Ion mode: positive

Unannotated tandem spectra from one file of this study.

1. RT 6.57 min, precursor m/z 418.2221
strong (>30%): 93.070
medium (5-30%): 81.033 223.802

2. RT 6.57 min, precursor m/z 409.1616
strong (>30%): 127.633 334.741

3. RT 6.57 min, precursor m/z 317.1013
strong (>30%): 167.034

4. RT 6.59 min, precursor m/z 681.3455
strong (>30%): 60.356

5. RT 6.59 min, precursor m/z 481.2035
strong (>30%): 217.425 289.052 395.204

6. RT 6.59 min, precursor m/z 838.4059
strong (>30%): 136.413 145.765

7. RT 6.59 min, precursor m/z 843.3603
strong (>30%): 77.832 287.277 293.360

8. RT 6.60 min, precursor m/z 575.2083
strong (>30%): 216.197
medium (5-30%): 165.273

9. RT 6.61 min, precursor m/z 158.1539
strong (>30%): 158.154

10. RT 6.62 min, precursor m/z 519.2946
strong (>30%): 79.055 81.071 93.070 95.086 107.086 131.086 143.086 173.133 269.226
medium (5-30%): 60.001 157.101 213.165

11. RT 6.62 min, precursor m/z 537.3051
strong (>30%): 67.055 81.034 93.070 105.070 107.086 135.117 159.117 175.148 271.241
medium (5-30%): 243.213

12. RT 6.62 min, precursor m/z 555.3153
strong (>30%): 53.039 67.055 81.034 105.018 107.086 123.117 147.117 191.179 271.242 333.077

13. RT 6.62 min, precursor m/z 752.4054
strong (>30%): 84.085

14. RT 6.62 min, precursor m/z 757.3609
strong (>30%): 577.300
medium (5-30%): 269.893 533.311

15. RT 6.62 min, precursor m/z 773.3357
strong (>30%): 78.257

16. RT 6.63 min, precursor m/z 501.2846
strong (>30%): 81.034 133.101 215.022

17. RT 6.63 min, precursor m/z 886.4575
strong (>30%): 309.007 324.017

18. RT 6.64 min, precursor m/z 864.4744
strong (>30%): 71.101

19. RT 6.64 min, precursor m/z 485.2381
strong (>30%): 93.070 107.086 121.102 219.175 237.184
medium (5-30%): 67.055 79.055 105.019 119.086 133.101 145.101 181.123

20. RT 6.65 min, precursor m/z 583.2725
strong (>30%): 109.784 161.862 335.218

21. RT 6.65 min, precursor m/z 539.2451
strong (>30%): 82.110 202.330 340.699 463.226

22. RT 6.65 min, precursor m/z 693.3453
strong (>30%): 190.476

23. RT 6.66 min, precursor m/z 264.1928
strong (>30%): 217.406
medium (5-30%): 85.456

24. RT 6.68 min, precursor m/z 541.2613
strong (>30%): 105.762 293.208 455.260

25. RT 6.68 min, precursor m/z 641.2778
strong (>30%): 203.053 377.106
medium (5-30%): 92.454 131.838

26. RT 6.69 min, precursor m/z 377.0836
strong (>30%): 127.502 177.055 199.037

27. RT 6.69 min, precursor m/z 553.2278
strong (>30%): 81.070 123.044 177.054 235.097 247.097 349.090

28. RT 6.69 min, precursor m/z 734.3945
strong (>30%): 98.719 154.424 236.427 239.403 261.715 418.024

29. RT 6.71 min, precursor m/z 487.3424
strong (>30%): 69.070 81.070 93.070 177.164 189.164

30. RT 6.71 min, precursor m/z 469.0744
strong (>30%): 57.070 67.055 79.055 95.086 119.086 131.085 145.101 175.147 199.021 271.062

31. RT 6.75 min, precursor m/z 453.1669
strong (>30%): 81.070 119.085

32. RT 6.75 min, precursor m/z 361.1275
strong (>30%): 135.044 151.039 237.039 286.047

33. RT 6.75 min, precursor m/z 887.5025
strong (>30%): 120.081 141.103

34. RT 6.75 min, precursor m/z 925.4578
strong (>30%): 278.202

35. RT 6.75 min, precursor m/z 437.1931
strong (>30%): 107.085 175.146

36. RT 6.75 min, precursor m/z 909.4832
strong (>30%): 168.719 218.811 405.189 837.450

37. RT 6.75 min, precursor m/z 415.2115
strong (>30%): 81.071 91.055

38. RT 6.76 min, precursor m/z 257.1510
strong (>30%): 229.000

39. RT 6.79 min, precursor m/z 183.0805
strong (>30%): 105.034
medium (5-30%): 183.080

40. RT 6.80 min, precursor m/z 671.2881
strong (>30%): 143.724 217.085 493.310

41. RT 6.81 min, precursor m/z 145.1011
strong (>30%): 62.378

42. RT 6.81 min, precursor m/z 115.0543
strong (>30%): 89.039

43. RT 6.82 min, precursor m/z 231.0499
strong (>30%): 69.034 85.029

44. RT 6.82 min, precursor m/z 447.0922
strong (>30%): 121.029 253.050

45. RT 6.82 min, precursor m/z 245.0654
strong (>30%): 69.034 127.039 161.060
medium (5-30%): 113.060

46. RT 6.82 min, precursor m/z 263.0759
strong (>30%): 105.070 109.029 119.085 209.081

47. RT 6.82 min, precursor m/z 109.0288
strong (>30%): 79.055

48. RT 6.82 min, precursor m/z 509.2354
strong (>30%): 71.050 215.744
medium (5-30%): 67.055 271.041

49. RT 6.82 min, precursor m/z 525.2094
strong (>30%): 217.507 217.528

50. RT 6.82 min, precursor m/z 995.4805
strong (>30%): 157.744 304.741

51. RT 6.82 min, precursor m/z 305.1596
strong (>30%): 195.086 253.129
medium (5-30%): 129.040 183.050 187.081

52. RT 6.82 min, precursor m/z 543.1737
strong (>30%): 81.070 207.067
medium (5-30%): 107.086 169.017

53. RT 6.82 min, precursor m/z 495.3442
strong (>30%): 85.323 100.679 158.336

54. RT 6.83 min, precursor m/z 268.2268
strong (>30%): 115.899 136.061 199.692

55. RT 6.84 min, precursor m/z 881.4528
strong (>30%): 110.906

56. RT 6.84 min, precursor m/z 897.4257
strong (>30%): 71.125 303.820

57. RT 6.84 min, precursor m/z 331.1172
strong (>30%): 163.075 185.045
medium (5-30%): 91.055 111.044 132.057 147.044 160.052 313.107

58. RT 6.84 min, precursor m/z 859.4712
strong (>30%): 136.002

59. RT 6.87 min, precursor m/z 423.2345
strong (>30%): 115.172 199.808

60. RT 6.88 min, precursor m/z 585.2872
strong (>30%): 60.894 192.550 365.102

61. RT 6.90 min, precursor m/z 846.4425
strong (>30%): 97.525 193.739

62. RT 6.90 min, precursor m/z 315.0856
strong (>30%): 300.063

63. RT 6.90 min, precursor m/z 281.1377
strong (>30%): 73.047 129.055 267.000
medium (5-30%): 67.055 105.070 201.042
